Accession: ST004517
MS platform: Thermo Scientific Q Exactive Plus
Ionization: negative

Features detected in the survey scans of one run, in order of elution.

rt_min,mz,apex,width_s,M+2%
1.27,354.178,1.4e5,3,-
1.27,181.018,1.4e5,3,-
1.27,393.151,1.4e5,3,-
1.27,401.131,1.3e5,3,-
1.27,187.001,1.3e5,6,-
1.27,355.089,1.3e5,4,-
1.27,324.167,1.3e5,3,-
1.27,264.073,1.3e5,4,-
1.27,460.169,1.3e5,3,-
1.27,343.126,1.3e5,3,-
1.27,444.137,1.3e5,3,-
1.27,216.088,1.3e5,3,-
1.27,389.168,1.3e5,2,-
1.27,286.105,1.2e5,7,-
1.27,387.225,1.2e5,3,-
1.27,375.152,1.2e5,3,-
1.27,357.141,1.2e5,2,-
1.27,330.131,1.2e5,3,-
1.27,132.067,1.2e5,3,-
1.27,232.083,1.1e5,3,-
1.27,855.311,1.1e5,3,-
1.27,361.089,1.1e5,6,-
1.27,337.044,1.1e5,3,-
1.27,330.094,1.1e5,3,-
1.27,127.004,1.1e5,5,-
1.27,114.020,1.0e5,3,-
1.27,329.147,1.0e5,3,-
1.27,347.109,1.0e5,4,-
1.27,344.110,1.0e5,3,-
1.29,201.038,5.7e5,5,-
1.29,201.052,3.5e5,5,-
1.29,373.209,2.8e5,4,-
1.29,295.094,2.7e5,3,-
1.29,281.114,2.1e5,2,-
1.29,217.012,2.0e5,5,-
1.29,182.046,1.4e5,5,-
1.29,258.062,1.2e5,5,-
1.29,232.976,1.1e5,7,-
1.29,253.093,1.1e5,6,-
1.30,174.077,4.6e5,5,-
1.30,180.031,1.9e5,3,-
1.30,306.058,1.2e5,7,-
1.30,243.968,1.2e5,6,-
1.30,326.111,1.1e5,3,-
1.31,173.082,3.0e5,4,-
1.31,287.136,2.3e5,4,-
1.31,229.033,1.9e5,6,-
1.31,645.188,1.2e5,3,-
1.31,777.254,1.1e5,3,-
1.33,245.078,1.1e6,5,-
1.33,267.147,1.0e6,5,-
1.33,330.142,1.1e5,3,-
1.34,258.183,5.2e5,4,-
1.34,277.087,3.1e5,4,-
1.34,201.125,2.9e5,7,-
1.34,249.098,2.2e5,4,-
1.34,309.022,1.3e5,7,-
1.34,418.195,1.1e5,3,-
1.34,283.079,1.1e5,5,-
1.35,323.099,8.5e5,6,-
1.35,221.006,7.0e5,5,-
1.35,383.123,4.0e5,3,-
1.35,361.141,3.6e5,3,-
1.35,359.062,2.8e5,12,-
1.35,301.152,2.2e5,4,-
1.35,372.105,2.1e5,5,-
1.35,399.097,1.9e5,4,-
1.35,226.072,1.7e5,4,-
1.35,373.173,1.5e5,6,-
1.35,248.054,1.4e5,4,-
1.35,163.040,1.4e5,4,-
1.35,218.013,1.0e5,11,-
1.37,164.072,6.7e5,8,-
1.37,230.067,3.1e5,5,-
1.37,389.073,3.0e5,21,-
1.37,340.140,1.7e5,4,-
1.37,325.114,1.6e5,6,-
1.37,352.013,1.3e5,5,-
1.37,250.058,1.2e5,3,-
1.37,320.075,1.1e5,3,-
1.37,303.084,1.0e5,5,-
1.38,257.078,8.8e5,4,-
1.38,205.072,7.2e5,5,-
1.38,223.028,6.3e5,8,-
1.38,548.104,2.2e5,4,-
1.38,360.021,1.1e5,5,-
1.39,258.146,1.0e6,9,-
1.39,130.051,9.3e5,6,-
1.39,304.152,2.6e5,5,-
1.39,88.040,2.2e5,6,-
1.39,331.163,2.1e5,6,-
1.41,495.184,5.0e5,5,-
1.41,254.078,3.5e5,5,-
1.41,219.078,2.0e5,5,-
1.41,224.952,1.4e5,11,-
1.42,230.115,8.4e5,4,-
1.42,116.977,4.4e5,5,-
1.42,318.167,2.0e5,4,-
1.43,187.109,9.9e5,7,-
1.43,346.162,2.7e5,5,-
1.43,224.104,1.2e5,5,-
1.44,273.002,5.2e5,11,-
1.44,135.012,1.3e5,6,-
1.44,90.986,1.2e5,6,-
1.45,187.025,7.0e5,5,-
1.45,288.157,3.8e5,5,-
1.45,296.973,3.0e5,8,-
1.45,97.440,1.3e5,4,-
1.45,1008.512,1.2e5,3,-
1.47,235.046,8.6e5,5,-
1.47,400.111,7.2e5,5,-
1.47,287.958,5.1e5,8,-
1.47,410.131,4.7e5,5,-
1.47,214.996,2.5e5,11,-
1.47,374.157,2.2e5,5,-
1.47,282.085,2.0e5,8,-
1.47,357.142,1.9e5,6,-
1.47,125.024,1.2e5,5,-
1.48,288.966,7.2e5,9,-
1.48,100.040,5.5e5,4,-
1.48,309.110,4.8e5,5,-
1.48,116.707,3.5e5,7,-
1.48,355.100,1.4e5,5,-
1.48,349.162,1.2e5,4,-
1.48,479.152,1.2e5,3,-
1.48,376.209,1.1e5,5,-
1.49,345.094,5.9e5,5,-
1.49,186.041,5.1e5,5,-
1.49,385.100,4.6e5,5,-
1.49,274.141,3.4e5,6,-
1.49,117.332,3.0e5,3,-
1.49,310.041,2.7e5,10,-
1.49,258.032,2.3e5,8,-
1.49,232.139,2.0e5,4,-
1.49,232.083,1.3e5,6,-
1.49,340.067,1.0e5,6,-
1.50,332.147,3.8e5,7,-
1.50,290.063,3.3e5,5,-
1.50,222.041,2.5e5,5,-
1.50,433.194,1.9e5,5,-
1.50,192.981,1.8e5,4,-
1.50,360.141,1.7e5,5,-
1.50,335.146,1.6e5,5,-
1.50,119.026,1.3e5,3,-
1.51,267.074,4.3e5,6,-
1.51,273.073,3.7e5,9,-
1.51,227.068,2.6e5,9,-
1.51,185.009,1.7e5,5,-
1.51,216.944,1.6e5,15,-
1.51,302.172,1.2e5,5,-
1.52,217.120,1.0e6,5,-
1.52,173.093,6.4e5,4,-
1.52,200.057,2.2e5,6,-
1.53,204.052,3.6e5,5,-
1.53,235.076,2.6e5,5,-
1.53,207.016,2.6e5,5,-
1.53,301.152,1.2e5,9,-
1.54,190.072,3.0e5,5,-
1.54,274.094,1.1e5,6,-
1.56,213.088,2.8e5,5,-
1.56,262.087,1.8e5,6,-
1.56,259.094,1.3e5,6,-
1.56,315.168,1.0e5,7,-
1.57,164.072,5.7e5,13,-
1.57,190.018,3.7e5,5,-
1.57,302.034,1.9e5,8,-
1.58,292.141,2.5e5,10,-
1.60,144.067,3.1e5,7,-
1.60,274.105,1.7e5,5,-
1.60,202.036,1.5e5,16,-
1.61,286.189,3.5e5,6,-
1.61,237.088,2.1e5,6,-
1.62,99.045,7.3e5,5,-
1.62,205.066,7.1e5,5,5
1.62,284.026,1.9e5,7,-
1.62,361.107,1.8e5,5,27
1.62,297.119,1.4e5,6,-
1.62,143.035,1.3e5,8,-
1.62,207.088,1.1e5,27,-
1.62,344.099,1.0e5,6,-
1.63,276.018,2.8e5,8,-
1.63,276.103,2.5e5,6,-
1.63,153.033,1.8e5,4,-
1.63,198.075,1.3e5,5,-
1.63,224.042,1.2e5,6,-
1.64,266.090,1.1e6,6,1
1.64,204.982,1.1e5,5,-
1.65,633.189,2.5e5,7,-
1.66,230.013,1.3e5,11,-
1.66,213.052,1.3e5,6,-
1.67,571.132,1.6e5,6,-
1.68,219.082,3.3e5,6,5
1.68,346.162,1.4e5,7,-
1.71,171.024,1.1e5,7,-
1.71,96.960,5.3e5,7,-
1.71,186.078,2.7e5,6,-
1.72,138.056,3.5e5,7,-
1.72,180.053,3.1e5,6,9
1.72,273.146,1.1e5,11,-
1.73,249.092,2.1e5,6,8
1.74,188.003,4.3e5,7,5
1.74,218.104,2.5e5,36,-
1.74,263.071,1.4e5,5,-
1.74,213.125,1.0e5,7,-
1.75,364.126,1.2e5,7,-
1.76,549.088,1.3e5,7,-
1.78,145.051,1.0e5,14,-
1.79,274.141,2.0e5,8,-
1.80,219.078,3.0e5,6,-
1.81,205.036,5.4e5,6,-
1.81,184.062,1.2e5,8,-
1.82,163.062,5.6e5,4,-
1.82,534.243,1.5e5,6,-
1.83,96.960,4.5e5,3,-
1.83,330.168,1.3e5,6,-
1.83,301.152,1.2e5,7,-
1.84,277.087,3.2e5,7,-
1.85,163.062,5.9e5,3,-
1.88,316.152,2.1e5,19,-
1.88,478.181,1.9e5,6,9
1.89,495.171,2.6e5,6,8
1.90,96.960,4.1e5,8,-
1.90,267.074,3.3e5,8,-
1.91,304.152,1.7e5,7,-
1.91,204.088,1.4e5,8,-
1.92,160.008,1.7e5,6,-
1.92,611.138,1.4e5,7,-
1.92,257.079,1.1e5,8,-
1.93,320.074,1.2e5,7,-
1.93,303.084,1.0e5,8,-
1.95,331.163,1.4e5,8,-
1.97,155.035,1.1e5,7,-
1.98,211.073,2.7e5,7,-
1.98,301.131,1.6e5,8,-
2.00,169.015,9.5e5,6,-
2.00,267.099,1.6e5,7,-
2.00,359.158,1.3e5,26,-
2.02,96.960,3.7e5,7,-
2.02,345.179,1.4e5,12,-
2.04,187.109,1.2e6,21,-
2.07,202.073,3.0e5,8,-
2.07,572.116,1.2e5,8,-
2.07,294.110,1.6e5,6,-
2.10,96.970,3.6e5,79,-
2.10,237.089,8.8e5,7,-
2.11,340.127,1.7e5,7,-
2.13,332.147,1.9e5,26,-
2.13,246.992,1.1e5,9,-
2.13,335.066,1.0e5,7,-
2.13,218.997,1.2e6,7,4
2.13,96.960,3.4e5,6,-
2.13,249.008,2.0e5,8,-
2.15,251.104,2.7e5,7,-
2.15,481.195,1.1e5,8,-
2.16,292.168,2.0e5,7,-
2.17,344.184,1.6e5,7,-
2.17,595.144,1.2e5,9,-
2.18,173.082,1.8e5,7,-
2.22,131.035,5.3e5,8,-
2.23,188.093,1.4e5,9,-
2.23,88.988,6.9e5,19,-
2.24,117.020,8.6e5,10,-
2.27,373.174,1.1e5,33,-
2.28,281.115,1.2e5,7,-
2.29,193.018,2.4e5,7,5
2.29,292.131,1.3e5,9,-
2.30,143.072,3.0e5,8,-
2.35,295.094,2.3e5,8,-
2.36,179.039,2.0e5,8,-
2.37,213.125,4.5e5,33,-
2.38,88.988,7.3e5,4,-
2.39,125.025,1.2e5,10,-
2.40,265.120,3.5e5,8,-
2.40,360.142,1.1e5,8,-
2.41,165.042,7.9e5,11,-
2.41,218.014,1.9e5,9,5
2.42,316.189,1.4e5,8,-
2.43,309.110,3.5e5,8,-
2.46,115.040,3.3e5,10,-
2.47,359.158,1.2e5,8,-
2.48,88.988,8.2e5,7,-
2.48,144.067,2.8e5,9,-
2.49,279.100,4.7e5,8,-
2.52,190.019,1.5e5,9,-
2.55,117.056,2.6e5,10,-
2.58,302.137,1.8e5,11,-
2.60,122.025,1.7e5,15,-
2.61,246.009,1.6e5,10,-
2.62,277.061,2.4e5,8,30
2.62,355.077,1.4e5,10,-
2.62,332.184,1.3e5,8,-
2.63,406.163,4.5e5,7,-
2.63,173.082,2.7e5,9,-
2.63,286.178,2.0e5,7,-
2.63,164.065,1.4e5,3,-
2.64,175.062,1.6e5,9,-
2.65,161.046,3.8e5,25,-
2.65,349.174,1.8e5,8,-
2.65,326.126,1.1e5,17,-
2.66,318.011,1.9e5,19,-
2.66,318.168,1.4e5,9,-
2.67,112.986,6.5e5,79,-
2.67,147.046,5.4e5,11,-
2.67,316.189,1.7e5,9,-
2.68,232.060,4.5e5,14,-
2.68,193.018,1.6e5,6,-
2.68,210.078,1.0e5,8,-
2.69,117.020,5.4e5,14,-
2.69,429.077,3.5e5,11,-
2.69,316.152,3.4e5,10,-
2.69,310.003,2.9e5,22,-
2.69,218.014,4.6e5,6,5
2.69,437.085,1.4e5,8,-
2.71,280.116,1.7e5,7,-
2.71,388.174,1.2e5,7,-
2.72,88.988,9.0e5,14,-
2.72,88.004,1.2e5,154,-
2.73,302.173,1.7e5,11,-
2.76,145.051,1.1e5,13,-
2.77,274.142,1.2e5,11,-
2.79,301.153,1.9e5,11,-
2.79,389.074,1.9e5,15,-
2.84,117.020,3.4e5,554,-
2.88,350.050,1.0e5,23,-
2.89,359.064,3.7e5,9,3
2.89,300.158,1.0e5,10,-
2.90,548.260,1.2e5,9,-
2.95,258.147,1.1e6,9,1
2.95,307.127,1.2e5,10,-
2.96,321.143,1.0e5,10,-
2.98,202.073,3.4e5,8,-
3.00,346.163,2.4e5,10,-
3.01,88.988,6.4e5,4,-
3.01,490.217,2.1e5,9,6
3.02,230.014,4.6e5,8,4
3.02,303.103,1.1e5,9,-
3.02,373.174,1.0e5,11,-
3.07,302.137,1.4e5,11,-
3.08,131.036,6.8e5,9,-
3.09,88.988,7.5e5,6,-
3.12,198.937,4.4e5,171,-
3.13,247.113,2.4e5,9,5
3.13,330.168,1.7e5,12,-
3.13,309.111,1.2e5,8,-
3.14,112.986,4.8e5,32,-
3.15,332.184,1.8e5,8,-
3.16,293.116,5.1e5,9,-
3.17,226.037,1.5e5,7,-
3.18,88.988,7.4e5,3,-
3.18,225.089,2.3e5,10,-
3.22,447.211,1.3e5,9,-
3.23,147.067,1.7e5,13,-
3.23,345.179,1.0e5,10,-
3.24,318.168,2.0e5,9,-
3.25,314.174,1.1e5,11,-
3.26,203.084,2.8e5,70,-
3.27,88.988,8.3e5,10,-
3.27,316.153,2.3e5,12,-
3.29,316.189,1.1e5,10,-
3.31,307.127,1.2e5,7,-
3.32,244.131,1.2e6,8,1
3.33,227.105,1.3e5,8,-
3.34,245.115,1.1e6,8,1
3.36,96.970,2.6e5,117,-
3.38,197.046,2.8e5,8,-
3.38,302.173,1.5e5,10,-
3.40,281.100,4.7e5,11,2
3.42,359.064,5.0e5,8,3
3.42,344.184,1.1e5,11,-
3.45,321.143,1.4e5,8,-
3.48,235.927,2.0e5,109,-
3.49,288.158,3.2e5,10,-
3.49,207.932,2.0e5,109,-
3.50,207.088,6.8e5,8,-
3.56,146.967,2.1e5,71,-
3.56,179.039,2.1e5,7,5
3.63,261.009,3.6e5,7,4
3.66,447.211,1.6e5,7,-
3.66,695.266,1.2e5,6,10
3.67,272.163,1.4e5,7,-
3.69,346.163,2.6e5,6,-
3.69,294.132,1.8e5,6,-
3.69,235.110,1.7e5,8,-
3.72,259.085,1.7e5,6,-
3.73,221.094,6.8e5,6,-
3.74,279.136,3.3e5,7,-
3.75,232.084,1.3e5,7,-
3.77,323.039,1.6e5,6,9
3.78,227.141,1.3e5,8,-
3.79,245.098,4.0e5,20,5
3.79,570.138,1.5e5,4,-
3.80,247.114,1.6e5,5,-
3.81,389.074,7.1e5,5,3
3.82,227.105,4.1e5,5,-
3.82,330.169,1.9e5,5,-
3.82,308.111,1.4e5,5,-
3.88,358.200,2.9e5,6,-
3.89,288.158,1.6e5,6,-
3.90,322.127,3.0e5,6,-
3.90,252.979,1.2e5,5,-
